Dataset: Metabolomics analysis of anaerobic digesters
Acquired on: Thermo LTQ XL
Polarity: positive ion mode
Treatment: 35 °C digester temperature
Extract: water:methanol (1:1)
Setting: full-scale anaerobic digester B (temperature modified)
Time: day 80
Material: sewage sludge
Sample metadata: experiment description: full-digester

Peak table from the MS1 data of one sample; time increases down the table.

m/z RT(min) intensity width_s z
382.041 10.35 2.1e4 5 -
204.141 10.35 2.1e4 12 -
212.086 10.35 1.8e4 22 -
155.154 10.35 1.1e4 8 -
331.171 10.35 1.1e4 7 -
627.109 10.35 9.6e3 5 -
123.091 10.36 1.5e5 16 -
181.028 10.36 6.8e4 11 -
263.178 10.36 6.0e4 6 -
192.141 10.36 5.5e4 15 -
116.070 10.36 2.5e4 8 -
288.117 10.36 2.3e4 9 -
479.276 10.36 1.7e4 12 -
435.250 10.36 1.2e4 15 -
138.937 10.36 1.0e4 6 -
176.139 10.38 2.1e5 8 1
140.001 10.38 7.3e4 15 -
74.096 10.38 6.2e4 18 -
219.017 10.38 4.5e4 13 -
158.996 10.38 4.1e4 15 -
246.206 10.38 3.5e4 16 -
378.979 10.38 1.8e4 8 -
286.099 10.38 1.8e4 19 -
286.130 10.38 1.3e4 6 -
268.081 10.38 9.4e3 12 -
286.254 10.38 9.2e3 36 -
104.992 10.39 2.1e5 3 -
136.940 10.39 6.7e4 8 -
199.039 10.39 1.8e4 15 -
164.119 10.39 1.8e4 5 -
610.177 10.39 1.4e4 7 -
196.952 10.40 2.9e4 9 -
158.012 10.40 1.8e4 12 -
222.152 10.40 9.7e3 7 -
180.978 10.42 7.4e4 10 -
363.005 10.42 6.2e4 7 -
450.649 10.42 3.7e4 4 2
222.005 10.42 3.1e4 8 -
218.943 10.42 1.7e4 6 -
96.921 10.42 1.5e4 5 -
593.201 10.43 1.8e5 4 1
240.999 10.43 4.0e4 8 -
375.251 10.43 1.3e4 4 -
165.013 10.45 2.9e5 4 -
347.032 10.45 2.5e5 7 1
309.099 10.45 2.1e5 7 1
310.092 10.45 1.6e5 6 1
156.042 10.45 3.3e4 7 -
609.175 10.45 2.8e4 9 -
122.964 10.45 2.1e4 10 -
140.068 10.46 1.5e5 6 -
308.103 10.46 2.5e4 6 -
308.087 10.46 2.2e4 6 -
277.062 10.48 5.3e4 9 -
239.112 10.48 5.0e4 10 -
331.080 10.48 3.6e4 8 -
507.328 10.48 3.6e4 11 -
180.987 10.48 2.1e4 4 -
204.967 10.48 2.0e4 8 -
303.061 10.48 1.7e4 7 -
369.014 10.49 7.4e4 11 -
64.014 10.49 5.3e4 9 -
164.948 10.49 1.8e4 10 -
413.084 10.49 1.5e4 7 -
173.787 10.49 1.3e4 5 -
451.017 10.51 4.4e4 7 -
508.990 10.51 2.2e4 8 -
533.019 10.51 1.5e4 9 -
106.971 10.51 1.4e4 7 -
268.990 10.52 7.3e4 11 -
261.081 10.52 3.6e4 7 -
521.168 10.52 3.1e4 12 -
381.047 10.52 2.9e4 6 -
261.094 10.54 5.5e4 10 -
299.044 10.54 5.5e4 14 -
106.996 10.54 3.4e4 10 -
568.176 10.54 3.0e4 12 -
64.000 10.54 2.9e4 7 -
543.148 10.54 2.8e4 9 -
62.981 10.54 2.6e4 8 -
693.086 10.55 3.9e4 13 -
625.154 10.55 2.4e4 3 -
529.078 10.57 1.5e5 12 1
611.081 10.57 7.9e4 10 1
240.103 10.57 3.1e4 14 -
447.076 10.58 2.8e5 13 1
499.186 10.58 4.4e4 6 -
65.012 10.58 2.9e4 15 -
341.028 10.58 1.8e4 9 -
268.098 10.58 1.8e4 7 -
104.994 10.59 2.7e5 4 -
186.958 10.59 4.6e4 27 -
198.185 10.59 2.4e4 6 -
507.329 10.59 2.1e4 10 -
105.007 10.61 1.0e5 7 -
105.024 10.61 8.2e4 3 -
287.116 10.61 3.1e4 3 -
530.981 10.61 2.5e4 16 -
590.158 10.61 2.1e4 10 -
104.743 10.61 1.3e4 7 -
104.977 10.62 7.2e4 5 -
353.005 10.62 3.9e4 16 -
186.971 10.62 2.4e4 12 -
104.987 10.64 1.1e5 3 -
186.977 10.64 3.3e4 29 -
432.981 10.64 3.0e4 19 -
331.081 10.65 5.6e4 17 -
186.976 10.65 3.3e4 17 -
269.062 10.65 2.7e4 13 -
61.310 10.65 2.5e4 41 -
164.029 10.65 2.1e4 15 -
414.077 10.65 1.7e4 6 -
490.963 10.67 2.9e4 16 -
268.935 10.67 2.8e4 20 -
391.103 10.67 2.0e4 21 -
90.976 10.67 1.9e4 6 -
516.010 10.68 7.2e4 29 1
254.983 10.68 3.4e4 14 -
268.870 10.68 2.7e4 20 -
104.997 10.70 1.0e5 7 -
104.982 10.70 4.1e4 14 -
188.999 10.71 8.2e4 36 -
128.953 10.72 3.1e4 6 -
186.999 10.74 2.5e5 12 -
761.018 10.74 6.6e4 13 -
186.921 10.74 5.2e4 38 -
186.982 10.74 4.2e4 18 -
194.669 10.74 2.1e4 29 -
105.016 10.74 1.9e4 20 -
104.964 10.74 1.9e4 16 -
597.010 10.75 3.1e5 22 1
244.954 10.75 1.1e5 56 -
186.987 10.75 1.0e5 10 -
187.003 10.75 8.4e4 20 -
448.978 10.75 4.8e4 10 -
187.006 10.75 4.6e4 16 -
66.149 10.75 2.3e4 41 -
451.017 10.75 1.6e4 9 -
269.006 10.77 1.3e5 9 -
186.986 10.77 5.6e4 19 -
269.015 10.77 3.7e4 10 -
187.016 10.77 2.4e4 10 -
658.091 10.77 2.0e4 16 -
164.948 10.77 1.7e4 10 -
330.063 10.77 1.6e4 9 -
105.242 10.77 1.4e4 10 -
679.015 10.78 1.3e5 20 -
268.976 10.78 4.1e4 20 -
186.978 10.78 3.7e4 20 -
187.009 10.78 2.9e4 21 -
269.126 10.78 2.7e4 36 -
309.099 10.80 1.5e5 19 -
186.999 10.81 1.5e5 26 -
105.008 10.81 4.8e4 10 -
268.985 10.81 3.4e4 30 -
350.991 10.81 3.0e4 7 -
308.087 10.81 1.9e4 12 -
268.992 10.83 1.2e5 21 -
104.978 10.83 5.6e4 15 -
165.017 10.84 2.7e4 4 -
105.039 10.84 2.4e4 18 -
408.960 10.85 4.1e4 31 -
186.991 10.87 1.3e5 3 -
140.068 10.87 7.2e4 21 -
576.086 10.87 4.6e4 10 -
104.969 10.87 2.2e4 7 -
93.809 10.87 1.9e4 35 -
120.519 10.87 1.3e4 6 -
164.920 10.88 2.3e5 15 -
309.099 10.88 1.6e5 10 -
410.930 10.88 6.5e4 13 -
371.079 10.88 2.2e4 10 -
104.966 10.88 1.6e4 16 -
128.953 10.90 4.6e4 14 -
325.073 10.90 4.5e4 23 -
288.110 10.90 2.8e4 16 -
574.935 10.90 2.5e4 10 -
584.983 10.90 2.1e4 5 -
74.096 10.90 1.8e4 10 -
508.990 10.90 1.6e4 10 -
331.081 10.91 5.0e4 14 -
530.980 10.91 2.9e4 28 -
495.085 10.91 1.8e4 6 -
246.923 10.93 1.6e5 10 -
328.927 10.93 1.2e5 12 -
82.026 10.93 1.2e5 40 -
268.992 10.93 6.6e4 17 -
269.009 10.93 5.3e4 27 -
269.017 10.94 1.8e4 9 -
492.933 10.96 3.6e4 10 -
80.948 10.97 1.6e5 47 -
121.974 10.97 2.7e4 17 -
142.938 10.99 2.2e5 17 -
269.006 10.99 5.3e4 15 -
258.131 10.99 2.0e4 4 -
308.087 10.99 1.5e4 5 -
187.003 11.00 5.8e4 28 -
269.013 11.00 3.1e4 12 -
180.894 11.00 1.4e4 3 -
186.992 11.01 1.5e5 10 -
62.981 11.01 3.2e4 32 -
105.117 11.01 1.8e4 15 -
426.987 11.04 4.9e4 20 -
241.102 11.04 1.8e4 7 -
128.953 11.06 5.9e4 24 -
246.951 11.06 4.0e4 25 -
490.963 11.06 2.6e4 22 -
330.060 11.06 2.1e4 13 -
164.029 11.06 1.8e4 5 -
226.988 11.07 7.2e4 60 -
292.959 11.07 6.5e4 12 -
162.950 11.07 5.7e4 48 -
181.028 11.07 1.5e4 8 -
279.158 11.07 1.4e4 7 -
64.019 11.07 1.2e4 4 -
268.993 11.10 9.1e4 8 -
450.649 11.10 4.9e4 28 -
332.074 11.10 4.3e4 13 -
594.204 11.10 3.5e4 32 -
374.963 11.10 3.1e4 59 -
483.622 11.10 2.8e4 23 -
595.197 11.10 2.7e4 15 -
156.042 11.10 2.1e4 12 -
392.095 11.10 2.0e4 5 -
495.085 11.10 1.5e4 9 -
59.060 11.12 3.7e5 11 -
447.077 11.12 2.4e4 11 -
165.016 11.12 1.8e4 6 -
60.044 11.13 2.9e5 23 -
287.116 11.13 8.0e4 22 -
88.075 11.13 4.9e4 17 -
186.981 11.13 2.2e4 13 -
187.007 11.13 2.0e4 25 -
268.097 11.14 2.9e4 11 -
268.973 11.14 1.5e4 7 -
326.957 11.16 3.9e4 6 -
612.984 11.17 1.6e4 7 -
330.060 11.19 1.5e4 10 -
82.945 11.20 4.1e4 47 -
164.948 11.20 1.4e4 7 -
368.973 11.20 1.3e4 8 -
186.991 11.22 1.5e5 9 -
105.002 11.22 3.1e4 14 -
414.077 11.22 1.9e4 23 -
331.080 11.23 5.3e4 6 -
597.172 11.23 3.2e4 10 -
105.004 11.23 1.3e4 15 -
615.184 11.25 3.0e4 57 -
240.110 11.25 2.1e4 15 -
104.107 11.26 3.8e5 3 -
104.976 11.26 3.5e4 10 -
186.958 11.26 1.3e4 10 -
310.099 11.28 2.6e4 44 -
328.954 11.28 1.3e4 6 -
88.075 11.29 6.0e4 16 -
285.975 11.29 3.0e4 36 -
165.113 11.29 3.0e4 12 -
535.084 11.29 1.5e4 5 -
62.981 11.31 3.5e4 8 -
164.947 11.31 2.4e4 4 -
186.978 11.31 1.9e4 9 -
268.978 11.31 1.9e4 17 -
194.675 11.31 1.2e4 36 -
452.634 11.32 3.9e4 25 -
308.088 11.32 3.1e4 29 -
326.067 11.33 4.0e4 12 -
123.091 11.33 2.0e4 32 -
287.116 11.35 1.1e5 11 -
366.975 11.36 1.3e5 62 -
344.984 11.36 8.6e4 64 -
222.005 11.36 2.9e4 14 -
241.000 11.36 2.9e4 6 -
658.090 11.36 2.3e4 33 -
539.254 11.36 1.5e4 10 -
106.086 11.36 1.1e4 6 -
60.044 11.38 3.6e5 16 -
390.099 11.38 2.0e5 80 -
494.083 11.38 9.8e4 64 1
104.995 11.38 7.1e4 20 -
331.081 11.38 6.0e4 12 -
426.987 11.38 3.5e4 25 -
120.968 11.38 3.4e4 4 -
490.962 11.38 1.3e4 5 -
262.981 11.39 1.1e5 108 -
186.999 11.39 6.5e4 18 -
268.097 11.39 4.1e4 16 -
105.005 11.39 1.4e4 9 -
93.809 11.39 1.3e4 10 -
140.001 11.41 2.9e4 25 -
173.788 11.41 2.2e4 53 -
218.033 11.41 1.4e4 15 -
610.177 11.42 1.5e4 6 -
170.128 11.42 1.4e4 6 -
326.067 11.44 4.9e4 12 -
311.095 11.45 1.9e4 10 -
287.116 11.47 1.2e5 8 -
308.103 11.47 2.6e4 11 -
64.008 11.47 2.2e4 29 -
458.636 11.47 2.2e4 25 -
286.105 11.47 1.8e4 29 -
408.960 11.47 1.7e4 15 -
442.962 11.47 1.3e4 10 -
289.112 11.47 8.9e3 9 -
186.991 11.48 8.0e4 3 -
570.336 11.48 2.3e4 8 -
242.961 11.48 2.2e4 44 -
99.360 11.48 1.4e4 27 -
424.934 11.48 1.3e4 7 -
332.074 11.49 4.0e4 28 -
260.928 11.49 3.5e4 34 -
508.989 11.49 2.5e4 27 -
107.966 11.49 2.1e4 24 -
262.925 11.49 2.0e4 24 -
204.141 11.49 1.5e4 19 -
448.978 11.51 6.3e4 32 -
331.076 11.51 3.4e4 6 -
367.978 11.51 1.7e4 17 -
388.036 11.51 1.4e4 16 -
535.085 11.52 1.5e4 5 -
453.082 11.54 3.4e4 22 -
392.095 11.54 2.0e4 19 -
164.029 11.54 1.5e4 24 -
412.081 11.55 2.1e5 70 -
325.072 11.55 8.5e4 12 -
451.150 11.55 3.2e4 46 -
391.103 11.55 2.6e4 45 -
156.042 11.55 2.5e4 52 -
330.062 11.55 2.1e4 13 -
484.122 11.55 1.9e4 8 -
196.952 11.55 1.4e4 8 -
593.201 11.57 1.5e5 57 -
406.072 11.57 6.1e4 38 -
286.970 11.57 3.4e4 26 -
82.945 11.57 3.3e4 20 -
382.949 11.57 2.8e4 19 -
371.079 11.57 2.4e4 18 -
64.023 11.57 2.0e4 26 -
375.250 11.57 2.0e4 46 -
459.635 11.57 1.3e4 23 -
463.302 11.58 4.2e4 11 -
460.622 11.58 2.6e4 12 -
510.057 11.58 2.4e4 26 -
153.063 11.60 1.1e4 7 -
186.999 11.61 3.8e4 9 -
495.085 11.61 1.6e4 11 -
77.071 11.61 1.4e4 8 -
65.012 11.61 1.3e4 7 -
287.116 11.63 1.6e5 10 -
106.971 11.63 2.3e4 16 -
216.063 11.63 1.7e4 10 -
277.062 11.63 1.3e4 8 -
362.025 11.63 1.2e4 11 -
105.042 11.64 2.6e5 33 -
122.964 11.64 1.0e5 35 -
428.054 11.64 4.9e4 22 -
164.920 11.64 2.1e4 9 -
311.095 11.64 1.4e4 18 -
240.109 11.64 1.2e4 10 -
346.051 11.65 1.1e5 32 -
326.067 11.65 1.0e5 9 -
594.206 11.65 3.2e4 5 -
463.625 11.65 2.8e4 18 -
611.171 11.65 1.7e4 23 -
220.941 11.65 1.7e4 33 -
348.049 11.65 1.7e4 6 -
122.945 11.65 1.5e4 22 -
101.070 11.65 1.4e4 11 -
199.039 11.65 1.3e4 10 -
156.042 11.65 1.2e4 7 -
367.979 11.65 1.1e4 6 -
452.637 11.67 2.1e4 13 -
148.060 11.67 2.1e4 15 -
471.612 11.67 1.5e4 10 -
180.987 11.70 6.4e4 7 -
82.945 11.70 1.8e4 10 -
324.060 11.70 1.3e4 10 -
408.070 11.70 9.6e3 6 -
300.946 11.71 8.1e4 25 -
326.067 11.71 7.8e4 10 -
186.991 11.71 3.6e4 9 -
285.976 11.71 2.6e4 5 -
212.086 11.71 2.5e4 42 -
414.077 11.71 1.7e4 13 -
80.948 11.73 8.8e4 26 -
286.120 11.73 2.6e4 5 -
80.993 11.73 2.5e4 7 -
106.971 11.73 2.3e4 15 -
609.175 11.74 6.9e4 25 -
286.106 11.74 3.3e4 21 -
98.919 11.74 2.1e4 28 -
324.077 11.76 1.9e4 5 -
218.943 11.77 1.3e5 57 -
165.113 11.77 4.5e4 14 -
450.651 11.77 2.4e4 7 -
594.205 11.79 2.7e4 15 -
101.071 11.79 1.6e4 19 -
388.036 11.79 1.4e4 19 -
78.955 11.80 1.6e4 60 -
196.083 11.82 2.1e4 4 -
217.061 11.83 1.4e5 11 1
